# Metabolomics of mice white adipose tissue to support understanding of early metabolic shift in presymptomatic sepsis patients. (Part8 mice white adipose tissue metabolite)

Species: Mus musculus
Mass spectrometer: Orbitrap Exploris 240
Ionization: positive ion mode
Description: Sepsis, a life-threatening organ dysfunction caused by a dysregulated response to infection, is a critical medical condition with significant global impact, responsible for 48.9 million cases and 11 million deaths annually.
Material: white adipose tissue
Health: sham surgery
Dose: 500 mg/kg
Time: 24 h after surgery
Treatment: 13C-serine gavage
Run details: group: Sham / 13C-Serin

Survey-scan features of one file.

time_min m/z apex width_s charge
11.08 216.085 5.8e4 7 -
11.09 71.086 2.6e5 21 -
11.09 463.293 1.4e5 5 2
11.09 286.274 1.1e5 8 -
11.09 496.340 8.4e4 3 -
11.09 760.464 6.8e4 5 -
11.11 908.552 3.1e5 7 1
11.11 708.456 1.2e5 5 -
11.11 628.500 1.1e5 5 -
11.11 426.325 6.5e4 5 -
11.12 535.335 9.1e4 20 -
11.12 174.962 8.7e4 16 -
11.12 243.195 6.9e4 16 -
11.12 183.174 6.9e4 24 -
11.12 470.812 6.6e4 5 -
11.12 300.290 5.9e4 5 -
11.12 197.154 5.8e4 7 -
11.13 358.368 1.9e5 5 -
11.13 115.039 1.3e5 9 -
11.13 452.358 1.2e5 11 -
11.13 113.132 7.6e4 7 -
11.13 377.326 7.5e4 7 -
11.13 88.022 7.4e4 45 -
11.14 565.855 9.7e4 22 -
11.14 199.133 7.0e4 9 -
11.14 347.125 6.6e4 22 -
11.15 864.526 3.9e5 6 1
11.15 414.270 2.5e5 14 -
11.15 312.363 1.8e5 9 -
11.15 422.327 9.6e4 9 -
11.15 315.134 7.2e4 24 -
11.15 213.185 6.8e4 5 -
11.15 532.710 6.6e4 4 -
11.15 244.227 6.6e4 4 -
11.15 193.159 6.1e4 5 -
11.16 628.463 1.7e5 7 -
11.16 352.321 9.0e4 6 -
11.16 477.301 8.9e4 62 -
11.16 323.916 7.3e4 22 -
11.17 313.310 7.6e4 20 -
11.17 143.070 7.2e4 37 -
11.18 820.500 4.2e5 6 1
11.18 297.240 1.9e5 6 -
11.18 89.085 8.9e4 116 -
11.18 752.482 7.6e4 5 -
11.18 113.096 7.6e4 7 -
11.18 98.079 7.3e4 26 -
11.18 148.097 7.0e4 12 -
11.19 292.285 3.3e5 5 -
11.19 253.180 8.6e4 42 -
11.19 199.126 7.4e4 6 -
11.19 295.263 6.4e4 5 -
11.19 106.086 5.3e4 7 -
11.20 584.437 1.9e5 6 -
11.20 407.337 1.3e5 5 -
11.20 97.101 7.5e4 12 -
11.20 528.768 7.3e4 49 -
11.20 306.300 6.9e4 22 -
11.20 402.358 6.2e4 4 -
11.21 659.287 2.9e5 6 -
11.21 637.305 2.4e5 6 1
11.21 512.316 1.5e5 5 -
11.21 675.261 1.3e5 5 -
11.21 115.039 1.1e5 7 -
11.21 679.341 8.6e4 39 -
11.21 631.392 8.5e4 5 -
11.21 135.102 7.8e4 18 -
11.21 326.147 6.8e4 6 -
11.23 363.311 5.8e5 5 1
11.23 776.474 4.5e5 5 1
11.23 127.112 7.4e4 33 -
11.24 197.154 7.0e4 6 -
11.24 215.126 6.6e4 5 -
11.24 225.185 6.0e4 13 -
11.25 540.410 1.9e5 6 -
11.25 691.350 1.4e5 91 -
11.25 389.306 1.1e5 4 -
11.25 213.160 8.9e4 7 -
11.25 133.959 8.0e4 9 -
11.25 207.159 6.4e4 11 -
11.25 216.086 5.5e4 5 -
11.26 111.080 7.3e4 14 -
11.26 343.296 6.9e4 7 -
11.26 230.890 6.6e4 10 -
11.26 521.772 6.0e4 8 -
11.27 521.829 9.2e4 11 -
11.27 199.133 7.1e4 41 -
11.27 469.296 6.9e4 12 -
11.28 732.447 3.8e5 5 1
11.28 411.319 1.0e5 4 -
11.28 285.298 7.7e4 14 -
11.28 184.133 7.0e4 5 -
11.28 175.036 5.6e4 7 -
11.29 269.248 3.6e5 7 1
11.29 556.342 1.3e5 6 -
11.29 448.336 9.6e4 7 -
11.29 323.916 7.5e4 3 -
11.29 337.272 7.1e4 6 -
11.29 267.230 7.0e4 7 -
11.29 684.203 5.6e4 10 -
11.30 543.842 9.8e4 33 -
11.30 470.350 9.8e4 13 -
11.30 315.253 9.4e4 11 -
11.30 529.332 8.9e4 7 -
11.30 434.852 7.5e4 12 -
11.30 507.793 6.8e4 8 -
11.30 114.066 6.6e4 7 -
11.30 282.204 6.0e4 4 -
11.31 688.420 3.0e5 6 1
11.31 557.348 1.1e5 84 -
11.31 267.195 8.9e4 8 -
11.31 587.868 6.7e4 16 -
11.31 187.133 6.6e4 9 -
11.32 661.312 2.8e5 101 -
11.32 280.263 2.2e5 5 -
11.32 331.889 6.7e4 11 -
11.32 233.175 5.7e4 5 -
11.34 644.395 2.5e5 6 1
11.34 426.324 1.2e5 10 -
11.34 452.358 9.8e4 5 -
11.34 311.257 6.5e4 5 -
11.35 600.368 1.7e5 6 -
11.35 601.373 1.1e5 9 -
11.35 187.096 6.5e4 5 -
11.35 129.048 6.4e4 9 -
11.35 253.946 5.9e4 4 -
11.36 349.238 1.7e5 5 -
11.36 536.390 6.0e4 5 -
11.37 213.185 8.3e4 11 -
11.37 152.969 7.2e4 8 -
11.37 609.881 5.7e4 10 -
11.38 478.368 7.4e4 9 -
11.38 172.170 6.7e4 23 -
11.38 193.159 5.9e4 6 -
11.39 790.588 1.5e5 7 1
11.39 350.327 1.5e5 68 -
11.39 404.311 1.1e5 7 -
11.39 472.780 8.1e4 88 -
11.39 113.096 7.8e4 48 -
11.39 103.075 6.9e4 26 -
11.39 215.126 6.3e4 7 -
11.39 181.987 5.9e4 5 -
11.39 549.507 5.6e4 11 -
11.40 746.562 2.6e5 9 1
11.40 289.274 2.1e5 20 -
11.40 199.126 8.3e4 6 -
11.40 73.969 5.9e4 7 -
11.40 326.147 5.9e4 8 -
11.41 848.518 1.3e5 6 -
11.41 269.211 8.5e4 86 -
11.41 495.224 8.2e4 38 -
11.41 150.112 6.3e4 5 -
11.41 268.227 5.6e4 4 -
11.42 579.361 9.2e4 22 -
11.42 595.371 8.5e4 4 -
11.42 649.303 8.2e4 127 -
11.42 535.335 7.4e4 12 -
11.42 431.777 6.7e4 15 -
11.42 197.117 5.9e4 3 -
11.42 281.211 5.5e4 3 -
11.43 87.077 2.2e5 14 -
11.43 98.079 6.7e4 8 -
11.44 631.392 9.0e4 12 -
11.44 187.133 6.8e4 4 -
11.44 287.269 6.1e4 10 -
11.46 702.536 3.9e5 8 1
11.46 89.964 6.3e4 15 -
11.46 470.811 6.2e4 3 -
11.46 148.097 6.0e4 10 -
11.47 507.793 8.4e4 58 -
11.47 365.303 7.3e4 17 -
11.47 267.268 7.1e4 11 -
11.47 337.932 6.0e4 8 -
11.47 245.051 5.9e4 9 -
11.48 658.510 5.4e5 9 1
11.48 564.359 8.1e4 49 -
11.48 207.159 6.2e4 11 -
11.48 153.127 6.1e4 14 -
11.49 469.296 8.1e4 10 -
11.49 237.221 8.0e4 6 -
11.49 206.988 7.8e4 18 -
11.49 243.195 7.3e4 17 -
11.49 225.185 6.2e4 33 -
11.49 632.277 5.5e4 10 -
11.50 121.954 7.2e4 5 -
11.50 415.211 6.5e4 31 -
11.50 195.101 5.8e4 5 -
11.51 553.407 4.8e5 20 1
11.51 513.415 1.9e5 19 -
11.51 323.916 8.9e4 28 -
11.51 109.065 8.6e4 66 -
11.51 70.073 7.3e4 82 -
11.51 422.311 7.0e4 11 -
11.52 569.381 7.3e4 6 -
11.52 127.075 6.9e4 9 -
11.53 326.147 8.2e4 20 -
11.53 503.799 7.6e4 21 -
11.53 434.852 7.2e4 13 -
11.54 336.326 9.5e4 34 -
11.54 136.990 7.8e4 55 -
